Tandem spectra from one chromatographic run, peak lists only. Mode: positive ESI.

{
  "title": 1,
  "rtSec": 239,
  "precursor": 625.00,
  "peaks": [[619.4154, 40], [565.3190, 14], [552.2980, 54], [509.2215, 21], [508.3181, 26], [507.3152, 100], [495.2408, 45], [481.2616, 15], [416.2053, 17], [405.1727, 34], [395.2150, 21], [391.1937, 42], [347.1671, 79], [333.1881, 83], [279.0941, 30], [201.0489, 34], [91.0547, 17], [84.9596, 27]]
}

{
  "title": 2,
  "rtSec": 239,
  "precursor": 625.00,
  "peaks": [[619.4151, 29], [565.3208, 23], [552.2986, 70], [509.2206, 26], [508.3176, 22], [507.3154, 88], [496.2455, 15], [495.2415, 73], [481.2610, 50], [405.1743, 35], [395.2148, 20], [391.1943, 57], [347.1676, 84], [333.1885, 100], [279.0938, 31], [201.0481, 35], [91.0545, 17], [84.9597, 25]]
}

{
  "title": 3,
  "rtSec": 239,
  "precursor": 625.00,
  "peaks": [[619.4152, 20], [565.3196, 21], [552.2984, 55], [509.2205, 23], [508.3174, 13], [507.3152, 50], [496.2447, 14], [495.2409, 71], [482.2654, 16], [481.2621, 90], [405.1751, 22], [395.2157, 13], [391.1934, 39], [347.1678, 57], [333.1884, 100], [279.0939, 19], [201.0492, 24], [84.9601, 18]]
}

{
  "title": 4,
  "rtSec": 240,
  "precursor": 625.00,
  "peaks": [[619.4148, 14], [565.3208, 14], [552.2987, 37], [509.2214, 17], [508.3178, 9], [507.3150, 35], [496.2448, 10], [495.2410, 53], [482.2654, 20], [481.2619, 100], [405.1753, 11], [391.1939, 23], [347.1683, 29], [334.1921, 11], [333.1883, 69], [279.0932, 11], [201.0495, 13], [84.9600, 11]]
}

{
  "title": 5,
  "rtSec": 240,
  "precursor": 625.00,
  "peaks": [[619.4160, 12], [565.3209, 7], [552.2993, 26], [509.2209, 10], [508.3170, 7], [507.3155, 30], [497.2393, 7], [496.2449, 6], [495.2419, 33], [482.2658, 20], [481.2622, 100], [391.1942, 12], [347.1675, 14], [333.1888, 37], [279.0936, 8], [201.0490, 8], [133.0861, 7], [84.9601, 7]]
}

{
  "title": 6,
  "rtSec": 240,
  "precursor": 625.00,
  "peaks": [[619.4146, 10], [552.2984, 19], [509.2206, 7], [508.3159, 6], [507.3153, 27], [497.2374, 7], [495.2410, 23], [482.2653, 20], [481.2617, 100], [405.1747, 5], [391.1941, 8], [363.1986, 5], [347.1680, 11], [333.1884, 17], [279.0933, 5], [201.0490, 6], [133.0867, 7], [84.9597, 5]]
}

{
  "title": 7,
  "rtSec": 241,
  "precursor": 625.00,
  "peaks": [[619.4145, 9], [552.2991, 16], [509.2216, 6], [508.3168, 5], [507.3151, 23], [497.2369, 7], [495.2417, 20], [482.2656, 21], [481.2616, 100], [447.1276, 5], [391.1945, 6], [363.1986, 5], [347.1682, 10], [333.1885, 9], [279.0927, 5], [201.0486, 5], [147.0443, 5], [133.0865, 6]]
}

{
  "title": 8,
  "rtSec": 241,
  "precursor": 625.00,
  "peaks": [[619.4148, 10], [553.3028, 5], [552.2993, 18], [509.2206, 6], [507.3148, 16], [497.2366, 6], [495.2418, 18], [482.2656, 20], [481.2621, 100], [447.1286, 4], [391.1945, 7], [377.2136, 4], [347.1676, 10], [333.1885, 6], [279.0931, 4], [201.0489, 5], [147.0447, 5], [133.0866, 6]]
}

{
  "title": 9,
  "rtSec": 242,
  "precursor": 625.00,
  "peaks": [[619.4152, 10], [553.3020, 7], [552.2988, 29], [509.2204, 6], [507.3147, 14], [497.2363, 6], [495.2414, 19], [482.2654, 19], [481.2618, 100], [447.1291, 5], [391.1943, 9], [377.2138, 5], [347.1680, 10], [333.1891, 6], [279.0930, 4], [201.0496, 5], [147.0442, 4], [133.0866, 6]]
}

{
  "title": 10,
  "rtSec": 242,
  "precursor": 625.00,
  "peaks": [[619.4156, 9], [553.3018, 10], [552.2994, 42], [509.2209, 5], [507.3153, 13], [497.2356, 6], [495.2419, 16], [482.2655, 20], [481.2619, 100], [447.1286, 5], [391.1945, 10], [377.2145, 5], [347.1679, 9], [333.1885, 7], [201.0494, 5], [194.0964, 5], [147.0446, 4], [133.0867, 6]]
}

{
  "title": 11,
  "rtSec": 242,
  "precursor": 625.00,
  "peaks": [[619.4150, 7], [553.3021, 7], [552.2986, 29], [509.2207, 3], [507.3154, 8], [497.2369, 6], [495.2415, 12], [483.2672, 4], [482.2656, 20], [481.2619, 100], [459.2805, 3], [447.1289, 3], [391.1942, 8], [377.2137, 5], [347.1685, 6], [333.1884, 6], [194.0968, 5], [133.0863, 5]]
}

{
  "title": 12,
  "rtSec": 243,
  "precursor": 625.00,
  "peaks": [[619.4148, 5], [552.2991, 12], [509.2211, 3], [507.3145, 4], [497.2355, 6], [495.2411, 10], [483.2673, 4], [482.2655, 21], [481.4839, 4], [481.2619, 100], [459.2799, 3], [447.1289, 3], [391.1948, 4], [377.2146, 5], [333.1881, 3], [194.0966, 3], [133.0862, 5], [89.0601, 3]]
}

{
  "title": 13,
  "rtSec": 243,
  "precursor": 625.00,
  "peaks": [[619.4157, 4], [593.1861, 3], [552.2987, 6], [509.2206, 6], [507.3150, 4], [497.2364, 7], [496.2448, 3], [495.2414, 14], [483.2686, 3], [482.2656, 18], [481.2613, 100], [459.2800, 4], [447.1284, 5], [377.2141, 4], [285.0762, 2], [194.0966, 3], [133.0861, 6], [89.0598, 3]]
}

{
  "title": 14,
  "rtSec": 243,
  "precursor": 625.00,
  "peaks": [[619.4143, 4], [593.1860, 6], [552.2989, 3], [509.2203, 10], [507.3152, 6], [497.2361, 7], [496.2449, 4], [495.2410, 20], [483.2663, 4], [482.2652, 20], [481.4838, 4], [481.2617, 100], [459.2800, 3], [447.1280, 9], [377.2141, 4], [285.0762, 5], [147.0445, 4], [133.0862, 6]]
}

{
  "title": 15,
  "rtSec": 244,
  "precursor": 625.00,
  "peaks": [[619.4143, 7], [593.1876, 10], [509.2211, 16], [507.3151, 13], [497.2376, 7], [496.2444, 6], [495.2415, 25], [482.2652, 19], [481.2621, 100], [459.2806, 4], [447.1282, 16], [377.2149, 4], [285.0754, 7], [279.0933, 5], [201.0497, 6], [147.0445, 11], [133.0867, 6], [84.9600, 4]]
}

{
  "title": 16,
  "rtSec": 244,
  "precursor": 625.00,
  "peaks": [[619.4130, 17], [593.1858, 17], [509.2203, 24], [508.3160, 8], [507.3148, 33], [495.2408, 34], [482.2650, 19], [481.2617, 100], [447.1276, 27], [285.0764, 12], [279.0940, 12], [249.1968, 9], [232.1602, 12], [201.0493, 15], [180.0698, 7], [147.0446, 25], [84.9597, 10], [83.0857, 10]]
}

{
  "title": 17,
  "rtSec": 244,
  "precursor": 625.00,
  "peaks": [[619.4145, 46], [593.1873, 24], [509.2203, 33], [507.3147, 69], [495.2414, 38], [481.2624, 100], [447.1268, 42], [321.1850, 21], [290.0818, 21], [279.0933, 38], [232.1572, 21], [208.0954, 27], [201.0496, 43], [180.0700, 27], [147.0439, 52], [86.0238, 22], [84.9602, 33], [83.0855, 43]]
}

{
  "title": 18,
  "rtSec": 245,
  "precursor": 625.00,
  "peaks": [[619.4149, 89], [579.2272, 40], [507.3161, 76], [481.2611, 57], [447.1276, 47], [405.1735, 38], [321.1847, 63], [290.0817, 54], [279.0937, 74], [232.1636, 69], [223.0612, 47], [208.0951, 69], [201.0499, 90], [180.0706, 76], [147.0444, 75], [86.0240, 55], [84.9602, 63], [83.0859, 100]]
}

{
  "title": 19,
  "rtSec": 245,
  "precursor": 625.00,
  "peaks": [[619.4147, 60], [409.1653, 35], [405.1734, 38], [391.1948, 35], [321.1845, 61], [290.0806, 45], [279.0934, 69], [232.1676, 43], [224.0609, 36], [223.0612, 40], [208.0949, 63], [201.0499, 85], [180.0705, 72], [147.0447, 58], [91.0545, 34], [86.0242, 52], [84.9601, 61], [83.0859, 100]]
}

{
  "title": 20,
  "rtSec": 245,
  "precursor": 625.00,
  "peaks": [[619.4149, 58], [405.1751, 60], [391.1937, 42], [336.2261, 32], [321.1849, 44], [290.0817, 36], [279.0948, 74], [226.0762, 32], [223.0608, 39], [208.0961, 67], [201.0496, 97], [180.0703, 62], [147.0443, 68], [104.0348, 32], [91.0547, 51], [86.0243, 47], [84.9602, 75], [83.0860, 100]]
}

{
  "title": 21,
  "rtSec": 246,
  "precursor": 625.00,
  "peaks": [[619.4154, 40], [579.2238, 29], [565.2880, 30], [449.1998, 30], [405.1740, 71], [402.1905, 31], [391.1938, 58], [279.0937, 85], [232.1571, 39], [208.0953, 41], [201.0488, 100], [180.0693, 35], [177.0566, 30], [147.0442, 74], [112.1121, 30], [91.0543, 74], [84.9600, 80], [83.0856, 61]]
}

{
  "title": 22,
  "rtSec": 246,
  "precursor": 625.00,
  "peaks": [[619.4139, 38], [606.3873, 38], [565.3195, 32], [447.1296, 28], [405.1740, 70], [402.1921, 38], [391.1942, 71], [279.0935, 71], [232.1573, 43], [223.0611, 36], [217.1047, 31], [201.0488, 100], [177.0555, 32], [147.0445, 81], [115.0542, 33], [112.1126, 37], [91.0543, 71], [84.9603, 87]]
}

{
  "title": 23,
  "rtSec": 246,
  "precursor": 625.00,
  "peaks": [[619.4163, 59], [606.3847, 29], [565.3206, 39], [475.3272, 37], [447.1319, 29], [405.1755, 62], [402.1913, 39], [391.1947, 85], [331.1750, 27], [279.0943, 72], [232.1551, 42], [201.0495, 93], [194.0960, 28], [177.0548, 30], [147.0447, 100], [112.1133, 29], [91.0545, 65], [84.9601, 65]]
}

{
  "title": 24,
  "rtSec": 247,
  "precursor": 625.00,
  "peaks": [[619.4152, 54], [565.3181, 38], [494.2824, 22], [475.3265, 46], [447.1320, 22], [405.1745, 46], [402.1916, 28], [391.1945, 92], [378.1922, 22], [279.0944, 64], [232.1553, 49], [201.0498, 70], [194.0968, 29], [177.0554, 21], [147.0447, 100], [112.1126, 22], [91.0545, 34], [84.9600, 50]]
}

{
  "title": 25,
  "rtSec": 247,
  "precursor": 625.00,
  "peaks": [[619.4139, 38], [606.3848, 18], [565.3202, 28], [565.2825, 18], [494.2834, 19], [475.3262, 53], [405.1736, 32], [391.1953, 92], [378.1910, 25], [279.0942, 46], [232.1553, 42], [214.1438, 22], [201.0498, 60], [194.0966, 27], [177.0561, 18], [147.0449, 100], [91.0540, 26], [84.9597, 42]]
}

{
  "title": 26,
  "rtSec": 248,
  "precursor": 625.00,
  "peaks": [[619.4142, 40], [606.3837, 26], [565.3224, 29], [565.2831, 39], [539.2687, 30], [475.3255, 82], [420.2025, 31], [405.1747, 34], [391.1955, 100], [279.0943, 63], [232.1555, 47], [214.1453, 24], [201.0491, 73], [194.0961, 26], [147.0447, 95], [112.1120, 25], [91.0544, 32], [84.9604, 63]]
}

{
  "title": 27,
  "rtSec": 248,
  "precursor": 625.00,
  "peaks": [[606.3839, 30], [596.3240, 28], [565.2838, 42], [539.2653, 39], [476.3297, 27], [475.3249, 100], [449.2011, 32], [421.2009, 26], [420.2013, 47], [405.1743, 28], [391.1961, 79], [279.0937, 76], [249.0764, 31], [232.1564, 26], [201.0496, 83], [147.0448, 57], [91.0551, 32], [84.9600, 58]]
}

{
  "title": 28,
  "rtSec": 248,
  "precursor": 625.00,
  "peaks": [[606.3834, 27], [596.3248, 40], [565.2876, 27], [539.2666, 36], [476.3294, 22], [475.3263, 100], [449.2000, 26], [420.2028, 45], [405.1726, 23], [391.1959, 43], [279.0941, 53], [249.0766, 29], [207.0658, 22], [201.0493, 61], [167.0706, 22], [147.0445, 27], [91.0545, 24], [84.9603, 49]]
}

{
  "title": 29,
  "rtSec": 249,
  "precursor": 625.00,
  "peaks": [[606.3841, 21], [596.3246, 55], [539.2677, 33], [476.3289, 24], [475.3260, 100], [449.2004, 20], [447.1302, 21], [420.2035, 42], [405.1743, 18], [391.1985, 37], [279.0946, 35], [249.0753, 23], [207.0666, 19], [201.0498, 50], [177.0552, 19], [167.0717, 21], [91.0545, 20], [84.9599, 35]]
}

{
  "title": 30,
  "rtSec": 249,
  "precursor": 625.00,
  "peaks": [[606.3834, 16], [597.3288, 19], [596.3248, 72], [539.2686, 34], [476.3278, 22], [475.3260, 100], [449.1999, 21], [447.1288, 28], [421.2025, 16], [420.2032, 48], [391.1963, 41], [279.0938, 32], [249.0767, 15], [207.0656, 18], [201.0500, 44], [177.0549, 16], [91.0543, 14], [84.9603, 30]]
}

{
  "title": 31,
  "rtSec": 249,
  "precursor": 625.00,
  "peaks": [[597.3284, 27], [596.3246, 100], [571.1428, 18], [539.2671, 39], [476.3285, 16], [475.3263, 76], [449.1992, 21], [447.1285, 30], [421.2058, 24], [420.2018, 64], [391.1992, 50], [369.1537, 16], [279.0937, 38], [207.0653, 18], [201.0502, 55], [177.0556, 23], [91.0541, 18], [84.9596, 34]]
}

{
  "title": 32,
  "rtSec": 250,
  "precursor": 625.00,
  "peaks": [[597.3282, 25], [596.3250, 100], [571.1406, 29], [553.2472, 20], [539.2665, 53], [525.2883, 29], [475.3260, 39], [449.1977, 21], [447.1279, 22], [435.2196, 16], [421.2027, 24], [420.2008, 64], [391.1975, 42], [369.1510, 19], [279.0925, 33], [201.0506, 49], [177.0543, 18], [84.9597, 27]]
}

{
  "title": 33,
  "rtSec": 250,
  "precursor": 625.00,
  "peaks": [[597.3270, 26], [596.3246, 100], [571.1416, 28], [565.3203, 16], [553.2460, 24], [539.2672, 79], [526.2905, 20], [525.2877, 87], [449.2000, 23], [435.2192, 18], [421.2045, 19], [420.2016, 48], [391.1971, 34], [369.1520, 19], [279.0944, 30], [201.0494, 41], [177.0544, 18], [84.9599, 29]]
}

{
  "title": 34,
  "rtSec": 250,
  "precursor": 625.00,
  "peaks": [[597.3283, 12], [596.3254, 49], [571.1419, 11], [553.2482, 16], [541.2663, 9], [540.2711, 11], [539.2678, 54], [526.2920, 22], [525.2884, 100], [449.2002, 13], [435.2202, 11], [420.2013, 13], [405.1754, 9], [391.2002, 21], [279.0935, 14], [201.0497, 17], [177.0557, 10], [84.9604, 14]]
}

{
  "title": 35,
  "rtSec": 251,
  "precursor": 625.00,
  "peaks": [[597.3287, 7], [596.3255, 28], [553.2469, 10], [541.2639, 8], [540.2707, 7], [539.2676, 32], [527.2938, 5], [526.2914, 22], [525.2882, 100], [503.3080, 5], [449.1996, 6], [435.2194, 6], [391.2019, 14], [279.0938, 8], [201.0490, 10], [177.0551, 6], [133.0860, 6], [84.9597, 7]]
}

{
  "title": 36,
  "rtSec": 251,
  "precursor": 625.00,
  "peaks": [[597.3291, 8], [596.3259, 29], [553.2474, 8], [541.2639, 7], [539.2681, 22], [527.2939, 4], [526.2914, 22], [525.2885, 100], [503.3072, 5], [457.3316, 4], [449.1989, 5], [435.2194, 5], [391.2015, 11], [279.0942, 5], [201.0486, 6], [177.0556, 5], [133.0867, 7], [84.9605, 6]]
}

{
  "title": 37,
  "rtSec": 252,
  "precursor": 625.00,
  "peaks": [[597.3276, 11], [596.3251, 39], [553.2462, 6], [541.2620, 7], [539.2670, 18], [527.2928, 4], [526.2911, 22], [525.2878, 100], [503.3071, 4], [449.1995, 4], [435.2199, 7], [391.1996, 9], [377.2144, 5], [279.0941, 4], [201.0486, 6], [177.0552, 6], [133.0865, 7], [84.9600, 4]]
}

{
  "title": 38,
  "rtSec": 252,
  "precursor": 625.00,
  "peaks": [[597.3284, 11], [596.3251, 42], [553.2460, 6], [541.2626, 7], [539.2664, 17], [527.2931, 4], [526.2921, 22], [525.2881, 100], [503.3073, 5], [449.2000, 4], [435.2197, 8], [391.1974, 9], [377.2141, 8], [279.0933, 4], [201.0489, 5], [177.0551, 6], [133.0866, 7], [84.9599, 4]]
}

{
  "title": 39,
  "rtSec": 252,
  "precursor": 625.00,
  "peaks": [[597.3282, 7], [596.3250, 29], [553.2462, 6], [541.2620, 7], [539.2670, 16], [527.2939, 5], [526.2911, 22], [525.2879, 100], [503.3054, 4], [449.2007, 5], [435.2201, 10], [391.1945, 10], [377.2144, 9], [279.0942, 4], [201.0493, 5], [177.0551, 5], [133.0865, 6], [84.9595, 4]]
}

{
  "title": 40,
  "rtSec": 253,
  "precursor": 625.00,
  "peaks": [[597.3283, 3], [596.3251, 12], [553.2466, 4], [541.2625, 7], [539.2670, 12], [527.2933, 4], [526.2920, 23], [525.2881, 100], [503.3066, 4], [449.1992, 4], [435.2201, 7], [391.1951, 9], [377.2144, 8], [279.0924, 4], [201.0480, 4], [177.0549, 4], [133.0867, 7], [84.9600, 3]]
}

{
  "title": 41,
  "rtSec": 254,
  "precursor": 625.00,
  "peaks": [[553.2468, 5], [541.2618, 7], [540.2707, 3], [539.2673, 13], [527.2940, 4], [526.2913, 23], [525.5198, 4], [525.2879, 100], [503.3069, 5], [435.2204, 4], [391.1941, 7], [377.2144, 11], [201.0495, 2], [177.1125, 2], [177.0550, 5], [133.0865, 6], [89.0595, 3]]
}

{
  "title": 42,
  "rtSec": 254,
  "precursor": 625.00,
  "peaks": [[620.3993, 4], [553.2468, 14], [541.2627, 7], [540.2708, 5], [539.2671, 21], [527.2933, 5], [526.2919, 23], [525.2878, 100], [503.3069, 4], [435.2200, 8], [421.2401, 4], [407.2246, 5], [391.1941, 13], [377.2144, 18], [311.1830, 4], [201.0495, 4], [177.0551, 9], [133.0864, 7]]
}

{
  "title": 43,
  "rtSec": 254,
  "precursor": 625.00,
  "peaks": [[620.3988, 9], [553.2468, 29], [541.2632, 8], [539.2672, 32], [526.2915, 23], [525.2883, 100], [449.1995, 8], [435.2198, 18], [421.2397, 11], [407.2247, 12], [405.1756, 9], [391.1945, 36], [377.2148, 35], [311.1831, 9], [279.0936, 8], [201.0495, 10], [177.0550, 17], [133.0864, 8]]
}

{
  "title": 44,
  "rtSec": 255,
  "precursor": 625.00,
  "peaks": [[620.3998, 20], [553.2472, 44], [539.2671, 34], [526.2919, 19], [525.2875, 91], [449.1995, 21], [435.2201, 41], [421.2399, 41], [407.2236, 22], [405.1747, 23], [391.1940, 100], [377.2142, 83], [311.1833, 26], [279.0934, 17], [201.0493, 22], [180.0808, 17], [177.0547, 28], [84.9601, 19]]
}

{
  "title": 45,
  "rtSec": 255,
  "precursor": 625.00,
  "peaks": [[620.3990, 17], [553.2465, 18], [525.2868, 23], [449.2005, 18], [435.2200, 34], [421.2403, 51], [405.1727, 19], [392.1983, 16], [391.1936, 91], [378.2173, 18], [377.2141, 100], [311.1824, 16], [279.0942, 21], [201.0490, 27], [180.0809, 15], [177.0546, 16], [112.1125, 12], [84.9601, 17]]
}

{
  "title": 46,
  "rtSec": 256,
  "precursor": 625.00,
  "peaks": [[620.3989, 13], [449.1996, 14], [435.2203, 23], [421.2407, 33], [405.1743, 15], [392.1959, 9], [391.1935, 62], [378.2170, 16], [377.2145, 100], [311.1825, 7], [306.0775, 8], [279.0939, 15], [201.0483, 16], [180.0812, 8], [177.0554, 12], [112.1122, 9], [91.0545, 8], [84.9601, 13]]
}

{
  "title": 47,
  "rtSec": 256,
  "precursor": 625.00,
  "peaks": [[620.3998, 18], [449.1986, 14], [435.2197, 18], [421.2399, 20], [405.1740, 16], [392.1981, 9], [391.1935, 52], [378.2176, 16], [377.2145, 100], [306.0766, 8], [279.0938, 15], [249.0758, 9], [201.0491, 18], [177.0548, 13], [167.0706, 8], [149.0235, 10], [112.1123, 11], [84.9597, 12]]
}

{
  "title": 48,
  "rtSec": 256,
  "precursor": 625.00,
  "peaks": [[620.4000, 31], [449.1997, 16], [435.2197, 12], [421.2402, 13], [405.1736, 19], [391.1936, 62], [378.2175, 16], [377.2142, 100], [373.1984, 13], [365.1196, 18], [279.0933, 21], [249.0766, 14], [201.0495, 24], [177.0548, 19], [167.0717, 12], [149.0233, 20], [112.1124, 13], [84.9600, 19]]
}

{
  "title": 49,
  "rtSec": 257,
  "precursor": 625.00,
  "peaks": [[621.4031, 14], [620.3998, 47], [449.1993, 15], [405.1743, 21], [391.1937, 83], [378.2168, 16], [377.2148, 100], [373.1992, 15], [365.1205, 40], [306.0758, 16], [279.0938, 29], [201.0487, 32], [177.0548, 20], [149.0238, 33], [121.0289, 15], [112.1128, 19], [91.0552, 14], [84.9597, 21]]
}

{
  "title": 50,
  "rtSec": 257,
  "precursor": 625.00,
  "peaks": [[621.4033, 17], [620.3996, 51], [405.1744, 20], [392.1968, 16], [391.1939, 94], [378.2162, 17], [377.2144, 100], [365.1211, 61], [306.0772, 26], [279.0935, 24], [254.2120, 14], [201.0497, 30], [179.0639, 14], [177.0546, 18], [149.0229, 33], [121.0287, 18], [112.1123, 15], [84.9600, 21]]
}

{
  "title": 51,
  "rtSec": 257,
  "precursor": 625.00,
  "peaks": [[621.4014, 13], [620.3981, 41], [475.3250, 12], [391.1933, 74], [378.2177, 17], [377.2143, 100], [365.1201, 62], [311.1826, 15], [306.0761, 29], [279.0930, 22], [254.2119, 14], [201.0505, 28], [179.0641, 26], [164.0405, 15], [149.0234, 35], [136.0219, 26], [121.0284, 16], [84.9601, 16]]
}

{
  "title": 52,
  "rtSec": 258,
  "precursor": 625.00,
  "peaks": [[621.4036, 14], [620.3990, 38], [475.3250, 22], [391.1943, 52], [378.2175, 16], [377.2148, 100], [365.1210, 72], [311.1821, 18], [306.0768, 31], [279.0935, 21], [254.2121, 16], [201.0511, 30], [179.0646, 38], [164.0408, 19], [149.0239, 44], [136.0222, 40], [121.0287, 19], [84.9604, 17]]
}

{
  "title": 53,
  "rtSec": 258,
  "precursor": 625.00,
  "peaks": [[620.3986, 55], [508.2977, 20], [475.3250, 42], [449.1991, 19], [391.1933, 36], [377.2139, 89], [365.1207, 100], [311.1830, 29], [306.0761, 27], [279.0941, 29], [201.0504, 41], [179.0643, 59], [164.0405, 31], [149.0238, 67], [136.0219, 67], [135.0140, 21], [121.0286, 31], [84.9598, 20]]
}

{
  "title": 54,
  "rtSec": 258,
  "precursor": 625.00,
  "peaks": [[621.4015, 21], [620.3990, 66], [508.2986, 26], [475.3252, 51], [449.2003, 19], [377.2140, 42], [365.1205, 100], [311.1832, 36], [300.1595, 23], [279.0941, 28], [201.0497, 32], [179.0643, 63], [164.0407, 36], [149.0236, 59], [136.0222, 66], [135.0138, 22], [121.0288, 26], [84.9602, 23]]
}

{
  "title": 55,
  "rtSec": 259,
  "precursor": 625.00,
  "peaks": [[621.4019, 24], [620.3990, 81], [583.2934, 21], [508.2985, 23], [475.3259, 70], [449.2013, 20], [435.2192, 23], [366.1238, 19], [365.1203, 100], [311.1828, 42], [300.1604, 28], [279.0933, 24], [201.0492, 28], [179.0640, 48], [164.0404, 26], [149.0238, 36], [136.0223, 54], [84.9601, 22]]
}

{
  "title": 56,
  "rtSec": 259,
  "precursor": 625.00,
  "peaks": [[621.4021, 19], [620.3984, 58], [583.2938, 19], [508.2988, 14], [476.3298, 20], [475.3251, 80], [449.2000, 15], [435.2195, 26], [366.1241, 17], [365.1205, 100], [311.1829, 39], [300.1601, 20], [279.0936, 16], [201.0490, 22], [179.0645, 23], [149.0237, 13], [136.0220, 22], [84.9600, 19]]
}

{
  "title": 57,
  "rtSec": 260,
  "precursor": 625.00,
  "peaks": [[621.4020, 11], [620.3990, 37], [583.2925, 15], [476.3280, 16], [475.3252, 68], [453.3439, 10], [449.1997, 9], [435.2192, 17], [366.1238, 17], [365.1207, 100], [311.1830, 24], [300.1602, 12], [279.0949, 15], [260.2013, 14], [201.0483, 15], [179.0661, 9], [136.0222, 8], [84.9598, 12]]
}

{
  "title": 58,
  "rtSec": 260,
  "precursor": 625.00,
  "peaks": [[621.4026, 8], [620.3998, 25], [583.2941, 15], [569.3140, 14], [508.3011, 5], [476.3281, 10], [475.3253, 38], [453.3431, 5], [449.2010, 6], [435.2201, 12], [366.1249, 17], [365.1210, 100], [311.1840, 15], [279.0944, 8], [260.2016, 9], [201.0489, 9], [133.0145, 6], [84.9602, 8]]
}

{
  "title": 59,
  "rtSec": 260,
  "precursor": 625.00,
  "peaks": [[621.4029, 7], [620.3998, 22], [583.2930, 23], [570.3183, 9], [569.3148, 40], [508.3000, 7], [475.3254, 23], [435.2193, 8], [366.1248, 17], [365.1210, 100], [311.1835, 13], [279.0939, 7], [260.2018, 6], [201.0494, 9], [148.0761, 6], [133.0139, 6], [131.0496, 6], [84.9606, 8]]
}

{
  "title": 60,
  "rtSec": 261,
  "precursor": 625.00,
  "peaks": [[620.3986, 27], [597.2729, 10], [585.2905, 9], [584.2971, 9], [583.2937, 35], [570.3182, 26], [569.3140, 100], [508.2996, 13], [475.3245, 14], [435.2180, 8], [366.1242, 14], [365.1211, 82], [311.1834, 21], [279.0939, 10], [201.0480, 11], [148.0754, 11], [131.0500, 11], [84.9596, 9]]
}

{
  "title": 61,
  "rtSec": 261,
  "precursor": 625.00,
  "peaks": [[620.3983, 16], [597.2723, 8], [585.2892, 7], [584.2980, 5], [583.2940, 21], [571.3191, 5], [570.3169, 24], [569.3141, 100], [547.3330, 6], [508.2986, 11], [365.1211, 24], [311.1827, 18], [279.0945, 7], [201.0482, 7], [148.0758, 6], [133.0865, 6], [131.0497, 7], [84.9604, 6]]
}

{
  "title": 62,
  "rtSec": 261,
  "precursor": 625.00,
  "peaks": [[620.3990, 12], [597.2734, 7], [585.2887, 8], [584.2984, 5], [583.2928, 17], [571.3199, 6], [570.3173, 25], [569.3142, 100], [547.3321, 5], [508.2985, 8], [420.2021, 4], [365.1208, 7], [311.1833, 19], [279.0945, 5], [201.0484, 6], [133.0865, 6], [131.0493, 4], [84.9601, 5]]
}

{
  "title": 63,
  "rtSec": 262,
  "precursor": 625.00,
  "peaks": [[620.4003, 11], [597.2724, 7], [585.2895, 8], [583.2937, 16], [571.3179, 5], [570.3180, 25], [569.3143, 100], [547.3320, 5], [508.2990, 6], [420.2014, 5], [395.1680, 4], [311.1830, 18], [279.0948, 5], [256.1701, 6], [201.0489, 5], [199.1355, 5], [133.0870, 7], [84.9602, 4]]
}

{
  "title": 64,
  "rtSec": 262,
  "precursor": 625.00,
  "peaks": [[620.3982, 9], [597.2737, 7], [585.2885, 8], [583.2932, 13], [571.3185, 5], [570.3172, 26], [569.3138, 100], [547.3315, 5], [468.2046, 4], [420.2013, 7], [395.1674, 4], [311.1830, 16], [256.1695, 7], [201.0477, 4], [199.1351, 6], [198.1274, 5], [133.0859, 6], [84.9598, 4]]
}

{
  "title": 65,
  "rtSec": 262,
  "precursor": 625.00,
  "peaks": [[620.4000, 6], [597.2737, 4], [585.2888, 8], [583.2935, 9], [571.3198, 5], [570.3175, 25], [569.5558, 3], [569.3143, 100], [547.3329, 5], [468.2059, 4], [435.2201, 3], [420.2011, 6], [311.1829, 13], [256.1700, 6], [201.0486, 3], [199.1358, 5], [198.1282, 4], [133.0868, 6]]
}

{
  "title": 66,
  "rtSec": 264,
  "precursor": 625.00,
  "peaks": [[620.3990, 3], [597.2726, 8], [585.2894, 8], [584.2958, 3], [583.2933, 15], [571.3198, 5], [570.3176, 25], [569.5554, 3], [569.3140, 100], [547.3317, 5], [479.2465, 5], [435.2202, 4], [311.1830, 8], [279.0941, 3], [256.1700, 10], [199.1353, 8], [198.1276, 7], [133.0868, 6]]
}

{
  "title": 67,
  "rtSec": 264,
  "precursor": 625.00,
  "peaks": [[620.3997, 6], [598.2756, 6], [597.2729, 23], [585.2892, 9], [584.2980, 6], [583.2940, 25], [570.3174, 25], [569.3145, 100], [479.2476, 10], [435.2206, 9], [421.2401, 5], [311.1831, 19], [279.0943, 6], [256.1703, 16], [201.0476, 6], [199.1354, 14], [198.1280, 11], [133.0868, 7]]
}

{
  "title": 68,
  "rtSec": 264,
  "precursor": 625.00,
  "peaks": [[620.3981, 13], [598.2756, 14], [597.2723, 52], [583.2933, 36], [570.3171, 23], [569.3136, 100], [493.2261, 16], [479.2455, 26], [435.2199, 28], [421.2403, 24], [311.1832, 52], [279.0938, 16], [256.1698, 26], [201.0481, 16], [199.1351, 21], [198.1276, 17], [184.1330, 12], [84.9599, 14]]
}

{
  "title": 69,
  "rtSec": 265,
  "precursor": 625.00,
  "peaks": [[597.2725, 54], [583.2941, 30], [569.3138, 53], [493.2256, 28], [479.2455, 49], [465.2652, 17], [451.2493, 18], [449.2006, 24], [435.2196, 55], [421.2401, 57], [311.1831, 100], [279.0933, 27], [256.1700, 21], [208.1124, 23], [201.0485, 31], [199.1367, 18], [184.1336, 34], [84.9599, 25]]
}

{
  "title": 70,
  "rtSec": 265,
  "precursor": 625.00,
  "peaks": [[597.2719, 18], [569.3140, 13], [493.2250, 23], [479.2456, 45], [465.2646, 18], [451.2489, 18], [449.2020, 18], [435.2191, 50], [421.2409, 60], [312.1857, 16], [311.1825, 100], [279.0941, 22], [208.1122, 16], [201.0491, 23], [184.1338, 22], [179.1173, 13], [91.0548, 14], [84.9599, 20]]
}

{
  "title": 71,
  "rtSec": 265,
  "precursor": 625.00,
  "peaks": [[493.2257, 16], [479.2465, 31], [465.2666, 15], [451.2502, 14], [449.1983, 11], [435.2200, 42], [422.2451, 12], [421.2411, 67], [351.1771, 10], [320.2221, 12], [312.1869, 15], [311.1830, 100], [279.0930, 16], [273.1676, 13], [227.0596, 11], [201.0479, 16], [184.1333, 10], [84.9600, 15]]
}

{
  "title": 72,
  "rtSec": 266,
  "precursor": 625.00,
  "peaks": [[493.2259, 11], [479.2459, 21], [465.2652, 17], [451.2502, 16], [449.2014, 9], [436.2242, 9], [435.2192, 43], [422.2442, 14], [421.2405, 77], [375.2035, 9], [351.1780, 8], [320.2222, 12], [312.1863, 15], [311.1829, 100], [279.0943, 14], [273.1677, 12], [201.0477, 13], [84.9596, 11]]
}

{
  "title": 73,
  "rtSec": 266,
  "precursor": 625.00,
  "peaks": [[493.2255, 13], [479.2455, 16], [465.2674, 28], [451.2512, 23], [449.2027, 11], [436.2248, 11], [435.2204, 59], [422.2445, 16], [421.2408, 84], [375.2078, 10], [320.2221, 13], [312.1859, 14], [311.1833, 100], [279.0939, 15], [273.1680, 18], [201.0481, 14], [112.1127, 10], [84.9602, 13]]
}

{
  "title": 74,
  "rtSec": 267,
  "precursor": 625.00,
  "peaks": [[493.2260, 15], [479.2454, 21], [465.2666, 35], [451.2510, 25], [449.1998, 13], [435.2202, 71], [422.2448, 16], [421.2409, 86], [375.2031, 17], [351.1774, 15], [312.1864, 15], [311.1830, 100], [279.0933, 15], [273.1671, 21], [267.2069, 14], [201.0483, 17], [112.1126, 16], [84.9596, 15]]
}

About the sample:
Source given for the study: cover crops
Material: root exudate
Method: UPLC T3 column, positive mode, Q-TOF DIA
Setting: hydroponic
Title: CoverCrop RootExudates LCMS/MS DIA
Keywords: cover crops, root exudates
